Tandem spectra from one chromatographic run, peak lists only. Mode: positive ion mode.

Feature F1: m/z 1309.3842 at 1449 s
355.0878		553
429.1067		338
430.1583		192
503.3262		207
504.3152		146
743.1439		129
925.9080		143
998.9780		113
1133.2048		193
1147.3751		120
1220.3048		142
1221.1421		610
1257.8591		118
1259.1998		297
1260.3563		999
1274.6858		222
1292.1019		240
1293.2001		126

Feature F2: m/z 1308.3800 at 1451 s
281.0153		195
341.1123		160
355.0968		493
429.2694		367
746.6215		119
823.6049		155
999.0613		119
1086.2264		157
1130.8743		133
1132.2360		314
1146.1790		297
1204.2019		117
1220.0643		840
1221.1742		249
1223.4934		123
1234.2251		135
1259.0076		999
1259.7328		362

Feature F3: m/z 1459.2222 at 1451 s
843.4634		344
845.7920		355
861.6453		351
868.8199		500
886.7070		525
887.7061		622
895.5345		464
1146.1991		402
1161.0737		383
1205.0181		346
1205.7437		499
1249.3115		702
1337.3380		999
1372.1482		666
1410.3680		522
1411.1909		719
1425.0153		744
1427.4058		541

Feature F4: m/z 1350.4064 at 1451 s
764.5173		406
782.2669		346
793.8589		396
827.5058		299
921.4737		266
983.1288		285
1006.0958		357
1093.8439		266
1095.8330		334
1097.0034		290
1101.2224		522
1108.0461		255
1151.3810		322
1174.2026		353
1175.2136		637
1228.9004		338
1263.3649		999
1333.4597		431

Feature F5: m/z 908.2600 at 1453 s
149.0450		783
221.0846		968
225.0433		586
239.0952		344
281.0515		548
285.0099		403
299.0621		537
341.0180		724
342.0183		324
343.0161		392
355.0705		999
356.0711		481
357.0681		563
359.0289		754
360.0293		354
361.0266		385
429.0885		261
431.0874		237

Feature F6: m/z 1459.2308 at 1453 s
1160.2700		42
1174.2501		37
1233.3383		39
1234.1899		166
1247.2792		217
1248.3281		450
1261.5303		58
1262.3024		112
1321.0173		51
1322.2808		281
1336.0889		999
1336.8615		104
1351.6487		151
1352.4137		153
1410.0631		166
1423.2926		46
1424.3383		244
1426.3861		51

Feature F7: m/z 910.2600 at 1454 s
149.0449		761
221.0843		853
222.0849		369
225.0430		548
239.0944		375
281.0514		546
283.0483		354
299.0616		444
301.0591		370
341.0168		513
342.0180		397
343.0150		690
355.0693		640
356.0704		669
357.0672		999
359.0308		407
360.0286		495
361.0259		609

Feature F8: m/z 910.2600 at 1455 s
281.0528		87
283.1188		80
341.0818		144
342.0455		125
343.0680		229
344.0508		83
355.1276		304
356.1122		262
357.1175		478
358.0755		181
359.1648		150
360.9649		76
429.0930		443
430.1569		511
431.1238		999
432.1032		519
433.0841		293
893.3344		76

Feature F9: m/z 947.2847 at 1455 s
297.1627		577
367.2563		385
515.4991		338
558.2040		767
590.4293		361
645.9941		726
675.6995		624
737.5835		432
756.3734		362
761.9014		492
886.8774		965
894.4377		380
912.5529		736
928.9631		577
930.6996		999
931.7919		479
938.9758		305
942.9318		303

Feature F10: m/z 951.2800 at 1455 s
429.2213		694
430.2120		442
509.2617		377
598.6492		392
649.4030		396
666.8256		398
712.7499		488
730.0812		393
735.0976		378
863.0954		707
865.8336		986
866.7700		950
890.8163		999
892.7392		493
893.9158		976
910.8504		414
930.8632		596
932.7955		403

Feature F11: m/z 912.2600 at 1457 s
283.0824		125
342.0504		145
343.0526		247
344.0869		175
345.0853		139
355.1285		264
356.1282		279
357.1147		665
358.1439		414
359.1196		297
360.1027		125
361.0590		119
429.1428		248
430.1598		471
431.1483		999
432.1282		912
433.1066		776
434.1124		358

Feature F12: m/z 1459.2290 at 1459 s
810.6647		132
833.1694		127
867.8469		150
923.3428		139
1026.5374		143
1088.3981		215
1163.0648		159
1235.1647		245
1236.2791		539
1250.3322		342
1324.3347		999
1338.3575		371
1354.6205		209
1404.0881		202
1412.3496		720
1413.6453		165
1428.0066		480
1429.8040		104

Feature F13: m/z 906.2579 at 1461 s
147.0658		67
149.0450		445
167.0558		56
207.0327		79
221.0845		615
225.0431		362
239.0952		256
266.9992		109
281.0514		421
285.0099		280
299.0619		361
341.0179		651
344.9769		74
355.0703		999
359.0287		668
400.9842		176
415.0367		163
429.0894		254

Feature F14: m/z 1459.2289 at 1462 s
587.5992		113
810.2472		199
895.4620		107
1061.2179		84
1073.8074		141
1085.7642		98
1114.2365		125
1160.0085		91
1234.3188		84
1235.2983		166
1248.4227		258
1249.3933		235
1323.3304		307
1337.3177		460
1344.0959		112
1352.8470		245
1411.4303		999
1427.3291		279

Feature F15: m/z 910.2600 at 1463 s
281.1577		87
282.0888		82
283.0598		80
341.1624		160
342.0944		116
343.0272		213
355.2046		334
356.1013		325
357.1741		420
358.0704		162
359.1210		168
429.1280		319
430.1879		395
431.2243		999
432.2383		507
433.1426		354
505.2355		79
893.0129		105

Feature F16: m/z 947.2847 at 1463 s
279.1775		375
399.2322		316
576.0132		334
585.5715		407
708.7746		503
816.4512		523
837.9479		457
872.8798		412
883.0070		316
887.2217		425
887.8629		364
888.7099		817
889.9238		959
911.7169		999
918.8828		462
920.8776		619
928.9043		947
929.9073		581

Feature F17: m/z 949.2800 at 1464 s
306.8869		141
549.6050		179
716.7891		138
737.5057		133
805.6788		195
806.6033		170
821.0044		144
837.8148		410
838.9427		429
863.8901		999
864.8242		647
890.7530		245
904.0140		180
912.8399		149
918.8944		151
922.7526		169
931.9751		267
935.1106		249

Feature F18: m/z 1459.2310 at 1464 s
1146.1029		106
1160.1426		65
1174.2192		72
1233.1213		52
1234.2839		362
1247.5514		206
1248.3381		388
1262.1276		194
1321.5157		115
1322.3632		537
1335.5443		282
1336.3246		999
1352.2908		219
1409.5232		112
1410.3566		388
1424.5677		132
1426.2234		130
1442.5833		51

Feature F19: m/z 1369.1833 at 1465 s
795.5562		82
849.6018		81
1087.1890		34
1159.9559		36
1161.2343		126
1175.2823		73
1248.2812		71
1249.2740		403
1263.4519		42
1336.6486		318
1337.2974		999
1338.1626		21
1352.7136		29
1353.3545		61

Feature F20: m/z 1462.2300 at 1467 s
565.1746		327
758.5276		166
1148.2284		143
1149.2966		153
1162.8234		213
1177.1240		271
1235.2849		140
1236.2386		455
1237.2328		356
1251.3588		257
1265.0120		197
1325.3645		713
1338.5490		253
1339.2030		725
1339.8708		139
1355.4773		225
1413.1545		999
1427.2539		708

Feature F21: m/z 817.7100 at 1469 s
125.0000		41
184.0736		999
185.0771		218
186.0779		69

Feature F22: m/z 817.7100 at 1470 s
184.0780		999
185.0981		221
186.0811		67
757.6754		22
798.9236		49
799.8365		240

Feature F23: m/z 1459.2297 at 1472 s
589.6925		249
867.3795		223
869.6294		564
885.4404		226
899.6655		146
1101.3645		386
1147.2478		673
1205.2020		334
1235.1851		814
1248.8461		526
1249.5010		505
1323.2982		733
1337.2698		999
1353.2849		184
1393.2694		149
1411.4850		733
1424.3208		252
1425.3448		368

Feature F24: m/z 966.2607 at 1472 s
147.0659		134
149.0451		827
167.0555		153
221.0846		881
225.0433		599
239.0953		311
266.9997		145
281.0515		999
285.0099		411
299.0622		950
326.9663		116
341.0182		948
344.9770		218
355.0706		920
359.0291		930
400.9853		175
415.0373		526
429.0892		269

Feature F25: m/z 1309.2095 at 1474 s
967.3282		22
1013.1510		27
1027.2494		53
1100.2758		49
1101.2084		251
1114.3778		60
1115.2694		138
1187.4486		33
1189.1056		713
1203.4177		26
1276.7389		412
1277.3585		999
1292.5796		42
1293.3553		118

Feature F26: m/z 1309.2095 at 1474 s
1012.1391		28
1025.2859		21
1026.1919		56
1099.3326		56
1100.3268		190
1114.2966		81
1187.2710		83
1188.2512		445
1275.4200		207
1276.3158		999
1292.1715		108

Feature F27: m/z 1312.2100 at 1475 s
1015.1750		21
1029.1561		44
1101.2821		33
1102.2075		59
1103.1401		186
1115.3174		26
1116.2617		29
1117.2454		88
1189.2881		62
1190.3298		120
1191.2216		416
1205.2240		31
1278.4398		215
1279.2908		999
1294.4255		34
1295.2472		128

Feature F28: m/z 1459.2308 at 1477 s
869.5444		54
1160.2085		162
1174.3209		69
1233.1860		82
1234.2402		179
1247.3676		160
1248.2996		497
1262.3933		57
1321.3109		91
1322.3131		345
1335.4806		386
1336.3051		999
1351.2808		83
1352.2352		256
1409.3048		69
1410.3151		305
1424.1573		454
1426.4807		86

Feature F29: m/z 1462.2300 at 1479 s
565.3553		437
841.6255		409
842.5194		382
867.7377		328
868.5713		574
869.5586		380
870.5662		660
871.6078		314
888.0752		339
897.6190		399
1163.3710		372
1181.9113		548
1208.0367		864
1237.2252		999
1251.4010		574
1325.1669		693
1413.1714		623
1427.4077		846

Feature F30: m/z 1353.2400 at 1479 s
356.2749		503
411.3726		342
429.0655		389
430.1196		354
445.9802		289
838.0373		255
997.0318		603
1072.2917		295
1175.1937		405
1176.9537		639
1188.5392		248
1190.2905		329
1263.5205		350
1265.0425		999
1267.5839		414
1317.1731		569
1334.4324		426
1335.2029		375

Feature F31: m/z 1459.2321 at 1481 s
842.6040		237
848.6599		225
859.4282		264
867.5137		500
868.6228		467
869.6066		488
870.6440		999
886.6697		216
887.9725		397
895.7225		273
896.7327		633
914.7689		280
1125.0238		194
1150.7922		188
1180.8849		381
1206.8834		307
1236.0873		508
1323.7849		287

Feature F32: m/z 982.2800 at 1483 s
149.0449		998
221.0845		999
225.0431		688
239.0952		356
281.0513		889
282.0514		291
285.0098		333
299.0622		780
341.0179		687
342.0185		277
343.0170		277
355.0702		661
356.0708		313
357.0679		275
359.0288		692
360.0298		293
361.0266		282
415.0375		291

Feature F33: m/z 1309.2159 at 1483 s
609.1522		45
939.0732		44
1013.2238		67
1025.8682		53
1027.2205		117
1041.2916		39
1100.2670		70
1101.1821		356
1115.2725		108
1187.2831		38
1188.1671		109
1189.2562		999
1203.2830		97
1262.6125		39
1276.6016		433
1277.4387		879
1291.9974		42
1293.2567		529

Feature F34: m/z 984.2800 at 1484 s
149.0451		999
221.0846		872
223.0809		340
225.0436		592
239.0953		397
281.0516		706
282.0519		428
283.0488		522
299.0622		655
300.0628		343
301.0593		467
341.0183		479
343.0167		477
355.0710		419
356.0708		364
357.0685		544
359.0295		412
361.0266		508

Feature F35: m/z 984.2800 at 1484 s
281.1176		647
282.0808		357
283.0580		553
341.0623		257
343.0613		311
355.1036		364
356.1271		321
357.1223		508
429.1427		508
430.1721		559
431.1451		999
432.1091		486
433.1301		328
503.1618		285
504.1680		386
505.1572		793
506.1602		436
507.1592		368

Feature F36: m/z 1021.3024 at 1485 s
253.0997		733
400.3637		596
577.7720		581
663.7546		902
719.6740		552
761.5096		430
791.5154		856
805.8694		202
945.8523		999
957.8997		459
964.0665		459
983.5855		192
985.0970		567
992.9670		456
996.6050		393
997.2059		490
1007.9484		772

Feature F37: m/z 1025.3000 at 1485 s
281.0540		278
475.0265		225
493.2443		655
535.8548		227
654.5839		487
667.6852		206
720.6832		383
782.9097		233
839.8017		497
863.9776		338
937.0783		819
937.7150		999
940.9091		184
996.9167		146
997.8335		492
1000.4462		301
1002.9255		603
1005.2056		471

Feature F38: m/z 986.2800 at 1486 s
281.0449		354
282.0283		373
283.0281		655
284.0236		348
285.0227		287
343.0338		350
357.1005		611
358.0448		313
359.0697		297
430.1267		423
431.1177		999
432.1084		707
433.0955		714
505.1398		551
506.1155		515
507.1216		563
508.1540		339
969.1790		288

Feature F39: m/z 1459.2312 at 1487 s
610.8153		152
839.8190		173
849.6724		192
867.5574		813
869.6162		999
871.6044		149
885.6287		674
887.5303		458
935.9900		149
1205.9532		542
1337.3336		293
1371.9154		182
1403.7819		193
1411.3387		328
1424.5054		249
1427.2495		182
1428.9397		179
1443.1768		218

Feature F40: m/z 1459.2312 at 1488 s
1160.0863		81
1174.1766		77
1233.1677		53
1234.0488		105
1247.2163		184
1248.1438		337
1261.4866		57
1262.2006		234
1321.4639		67
1322.1658		169
1335.1449		241
1336.1670		999
1352.1781		159
1410.1699		132
1423.1550		84
1424.1449		417
1426.1837		77
1442.2308		63

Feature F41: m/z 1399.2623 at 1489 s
1012.9974		49
1027.0590		42
1101.1041		114
1114.9667		105
1175.2061		171
1188.3394		89
1189.2328		341
1203.2468		57
1262.2018		62
1263.1467		148
1275.3378		55
1276.3463		190
1277.2878		999
1292.7692		109
1293.4230		122
1351.2229		186
1364.5972		49
1365.3467		162

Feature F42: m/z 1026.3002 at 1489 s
149.0443		607
214.0541		411
221.0828		491
225.0428		936
251.0089		390
281.0518		999
285.0097		703
299.0641		768
341.0204		870
355.0670		724
359.0275		667
415.0308		648
566.1912		367
650.0604		440
709.3572		430
819.5803		398
850.8484		609
856.2230		394

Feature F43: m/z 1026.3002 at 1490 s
281.0449		370
282.1186		109
299.2154		160
341.1152		228
342.1407		147
355.1701		707
356.1916		290
415.2253		160
429.1760		255
430.1296		233
489.2491		119
490.1619		114
503.3478		180
805.2012		180
939.1522		209
971.7182		999
1008.7720		194
1009.5611		234

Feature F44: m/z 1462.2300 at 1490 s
575.7017		488
842.4829		285
867.4595		270
868.8058		204
869.8074		319
871.5378		225
887.7225		422
888.5820		602
1046.7909		235
1188.7906		224
1219.9470		284
1251.4115		656
1339.2025		571
1398.7214		312
1412.3254		297
1413.2643		301
1427.2253		999
1446.2213		235

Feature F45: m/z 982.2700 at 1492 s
267.0443		162
281.0469		883
282.0770		250
283.1669		287
299.1148		251
341.0405		380
342.1758		132
343.0981		155
355.1362		659
356.1477		222
357.1790		253
429.1163		839
430.1113		595
431.1442		999
503.1117		602
504.1098		369
505.2401		679
965.3257		197

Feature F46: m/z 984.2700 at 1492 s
281.1190		621
282.1808		426
283.0967		627
299.0903		275
341.1475		239
342.0848		254
343.1134		272
355.2280		274
357.2260		354
429.1990		498
430.1859		683
431.1322		999
432.1808		373
433.1494		367
503.2736		283
505.1808		679
506.1819		467
507.1876		427

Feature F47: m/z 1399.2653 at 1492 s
823.6514		110
849.6432		56
850.6824		55
1026.2683		74
1099.2135		87
1100.2285		128
1113.7057		70
1114.3579		83
1174.3164		111
1187.1456		100
1188.2463		413
1202.3900		55
1262.4856		97
1275.2926		284
1276.3065		999
1292.2994		293
1350.3706		131
1364.2854		160

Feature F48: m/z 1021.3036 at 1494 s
281.2715		904
470.3030		659
566.0955		473
616.5788		999
663.8409		503
675.5003		592
686.6904		606
687.6941		605
815.5938		475
877.9911		448
891.5740		455
911.8669		447
945.6825		524
974.7211		619
983.9677		620
992.7574		656
1003.0964		609
1004.1375		762

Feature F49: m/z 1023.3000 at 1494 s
465.4127		355
535.2053		365
591.4334		369
663.8164		727
717.6490		247
755.8581		272
768.0642		276
805.7248		277
886.8365		263
905.0620		245
932.9023		237
936.0470		477
963.7501		488
975.1321		237
977.6226		240
987.7027		911
1004.9885		999
1016.9400		433

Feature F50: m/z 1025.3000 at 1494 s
252.2378		208
699.7321		174
706.7551		177
803.1961		328
857.5883		238
906.2517		191
937.2742		262
979.3488		190
982.0099		177
982.9024		260
990.1221		231
995.8437		223
997.1395		280
998.0119		194
1000.6903		193
1006.6440		999
1007.4556		722
1008.3015		318

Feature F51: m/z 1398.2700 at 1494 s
549.5558		241
575.6379		326
795.5916		98
821.5670		184
823.6090		628
849.5851		999
851.6482		239
877.6970		143
1099.2075		102
1113.2836		96
1173.1576		102
1187.1217		360
1261.4122		109
1275.1301		877
1290.7817		81
1291.4409		203
1348.9802		61
1363.4249		139

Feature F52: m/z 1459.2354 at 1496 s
534.5142		104
548.6161		63
575.6669		999
585.4071		69
857.6899		108
867.7581		187
869.6089		253
884.6885		93
885.7479		122
898.6361		73
913.5140		80
1163.2343		66
1212.2208		69
1372.3444		111
1393.8781		99
1442.2590		130
1443.3141		112
1445.3259		80

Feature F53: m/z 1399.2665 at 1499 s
824.6608		112
851.6957		233
852.7964		137
853.8341		61
1102.3320		128
1116.3452		85
1176.3855		57
1188.4363		114
1189.3510		153
1190.3557		434
1263.3735		54
1264.3777		58
1276.6771		74
1278.1443		999
1294.3126		95
1352.3030		257
1365.7516		61
1366.5885		98

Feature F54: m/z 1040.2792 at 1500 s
149.0450		737
221.0845		841
225.0432		628
239.0948		306
281.0514		731
282.0517		253
285.0100		498
299.0620		799
300.0622		328
341.0179		573
342.0184		308
344.9761		180
355.0703		999
356.0702		403
359.0291		557
360.0294		258
400.9869		175
415.0368		320

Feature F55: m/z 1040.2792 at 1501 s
147.0658		86
149.0450		584
167.0557		84
207.0323		104
221.0845		702
225.0431		477
239.0954		258
266.9997		132
281.0513		738
285.0099		410
299.0620		638
341.0180		545
344.9771		173
355.0703		999
359.0286		545
400.9853		169
415.0371		319
429.0877		111

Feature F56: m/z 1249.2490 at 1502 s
893.1636		21
953.1386		46
966.2697		30
967.2462		89
1040.2399		50
1041.1591		224
1054.3679		37
1055.2555		115
1128.4728		114
1129.2260		311
1143.1505		123
1162.1334		54
1217.0948		999
1217.7566		44
1231.6915		20
1232.7836		76
1233.4316		147

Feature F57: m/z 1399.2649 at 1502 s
95.0856		36
256.9593		133
274.9696		999
275.9732		46
321.0957		35
392.7898		35
396.8244		37
539.2454		36
547.4703		97
548.4741		89
549.4887		136
550.4920		96
575.5088		102
576.5087		132
577.5153		77
578.5227		90
821.4059		35
1131.1829		38

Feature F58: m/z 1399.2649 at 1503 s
547.6603		221
549.5640		176
550.5608		265
576.5912		208
821.5480		510
822.6505		517
823.6610		702
824.6677		673
849.5592		786
850.6378		745
851.5996		444
852.6079		444
1100.1573		188
1188.2408		453
1275.1720		171
1276.2565		999
1292.4924		191
1364.4510		249

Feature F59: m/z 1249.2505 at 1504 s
878.3093		29
892.2238		26
951.3117		29
952.2097		29
965.3929		26
966.3369		104
1039.5770		68
1040.2617		203
1053.3743		27
1054.2871		147
1127.4069		176
1128.3048		417
1141.7317		40
1142.4806		108
1161.3530		47
1216.2579		999
1231.4263		63
1232.4313		260

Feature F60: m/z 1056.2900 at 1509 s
267.0636		145
269.0082		72
281.0988		401
282.0505		138
283.0679		143
285.0562		80
299.0776		144
341.0615		174
343.0606		73
355.1390		999
356.0972		452
357.0879		434
429.1153		406
430.1068		234
431.1105		253
503.1689		285
504.1781		212
505.1180		255

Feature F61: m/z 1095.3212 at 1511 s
621.4608		248
736.7235		857
781.6635		99
809.8395		179
890.9199		272
912.8770		179
963.7606		486
1017.2180		999
1021.9412		196
1056.6399		551
1064.7299		445
1068.0673		148
1076.0615		776
1076.9053		164
1077.9034		690
1078.8990		397
1080.9067		86
1089.7094		787

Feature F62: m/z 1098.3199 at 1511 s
405.2568		211
488.3416		210
539.3176		290
631.6045		193
747.9202		305
751.8717		213
757.5446		162
879.5157		424
915.6872		148
990.6595		367
1038.0564		235
1052.6814		159
1057.4844		305
1068.0610		714
1075.8966		228
1079.9507		999
1080.9380		389
1090.6158		406

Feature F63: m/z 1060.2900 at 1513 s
269.0398		184
281.0794		251
283.0699		392
284.0970		166
285.0934		178
343.0959		170
355.1027		475
356.0768		488
357.0991		999
358.0991		643
359.0851		403
429.1851		161
431.1172		442
432.0871		373
433.1774		295
505.1688		327
506.1599		252
507.1155		298

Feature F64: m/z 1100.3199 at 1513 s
281.1942		580
355.1718		999
429.2188		334
653.3271		633
728.8732		291
755.8015		420
868.1202		409
907.8681		605
919.3639		338
952.5378		397
1046.6061		308
1064.1692		648
1064.9247		336
1069.8949		330
1074.6917		383
1081.0242		297
1083.6295		558
1091.8682		361

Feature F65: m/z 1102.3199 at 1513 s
281.1620		157
283.1389		123
341.1323		316
355.1475		228
356.2335		139
415.2534		191
429.3076		234
744.3334		148
796.1663		132
1014.1487		176
1017.5706		122
1043.3928		137
1046.7980		129
1066.0952		148
1083.3501		315
1084.1213		140
1085.2625		146
1102.3339		999

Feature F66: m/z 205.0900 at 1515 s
90.8779		71
110.1343		84
135.0803		109
145.9358		80
149.1323		88
159.1173		127
161.1317		84
163.1124		116
182.9931		77
205.0862		999

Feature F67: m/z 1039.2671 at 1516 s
150.9424		800
178.0700		893
224.7937		927
235.0600		815
235.8161		839
259.8505		872
270.7692		771
330.3358		795
383.2443		919
453.2279		999
572.1141		924

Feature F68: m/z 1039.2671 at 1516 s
355.2598		147
710.4100		190
856.3101		150
922.2591		218
952.2423		262
955.4670		152
979.1985		145
980.0889		542
980.9677		230
982.1230		204
987.0787		509
1004.3962		165
1005.0658		240
1010.5750		173
1022.0862		999
1023.0504		419
1023.8244		184
1026.7266		293

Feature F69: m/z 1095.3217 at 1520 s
796.8727		485
838.3936		765
888.8839		595
890.0122		520
964.7618		346
1008.4300		505
1033.4594		345
1036.1309		735
1038.0156		803
1043.0841		778
1049.8262		344
1053.9225		394
1061.0443		999
1076.3926		538
1077.0513		628
1078.2858		723
1079.2484		851
1080.2288		392

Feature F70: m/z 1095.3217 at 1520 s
829.5167		200
854.7371		220
948.6966		317
965.0370		318
1033.4260		385
1041.8604		307
1048.7418		237
1050.3455		310
1059.7010		218
1061.1162		212
1063.7148		284
1067.5759		245
1072.6205		395
1073.8003		248
1075.9774		999
1077.0353		308
1077.9431		209
1080.8234		252

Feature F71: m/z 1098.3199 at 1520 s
524.2035		338
589.4451		297
650.6428		454
816.9490		269
920.1602		244
928.7899		372
939.0325		336
963.9560		430
1038.0818		999
1052.6392		237
1055.0837		288
1056.6864		267
1062.3911		472
1071.4048		357
1072.4912		273
1076.5845		288
1079.9602		745
1080.8361		739

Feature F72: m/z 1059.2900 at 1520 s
149.0447		999
221.0845		842
222.0842		351
225.0428		752
239.0961		327
281.0514		556
282.0522		326
283.0486		450
285.0095		362
287.0061		327
299.0622		554
300.0607		398
301.0592		592
355.0710		533
356.0696		515
357.0678		802
358.0695		371
361.0264		425

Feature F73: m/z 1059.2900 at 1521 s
281.0569		290
283.0631		485
284.1493		208
285.1248		211
355.1064		773
356.0878		694
357.1708		999
358.1512		477
359.1170		289
429.1936		266
430.1596		246
431.1331		416
432.1067		352
433.1736		198
504.1555		212
505.2466		412
506.1232		301
507.1865		240

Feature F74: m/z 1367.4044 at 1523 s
325.0481		421
341.0363		416
355.0849		999
356.1587		230
371.1575		815
372.1812		323
429.2097		732
430.2638		637
431.1253		339
445.1576		962
446.2330		550
447.2245		490
503.2183		228
1172.8038		218
1261.1697		290
1280.1897		306
1283.1816		250
1350.3986		287

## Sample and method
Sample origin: Homo sapiens
Acquired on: LTQ Orbitrap Velos
Preparation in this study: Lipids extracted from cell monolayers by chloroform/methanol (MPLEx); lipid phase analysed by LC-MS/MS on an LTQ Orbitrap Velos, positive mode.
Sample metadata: material: hepatocarcinoma cell line cells; treatment: mock infection (no virus); time: 24 h; extract: chloroform/methanol lipid phase (MPLEx); method: lipidomics LC-MS/MS positive mode, LTQ Orbitrap Velos
Study: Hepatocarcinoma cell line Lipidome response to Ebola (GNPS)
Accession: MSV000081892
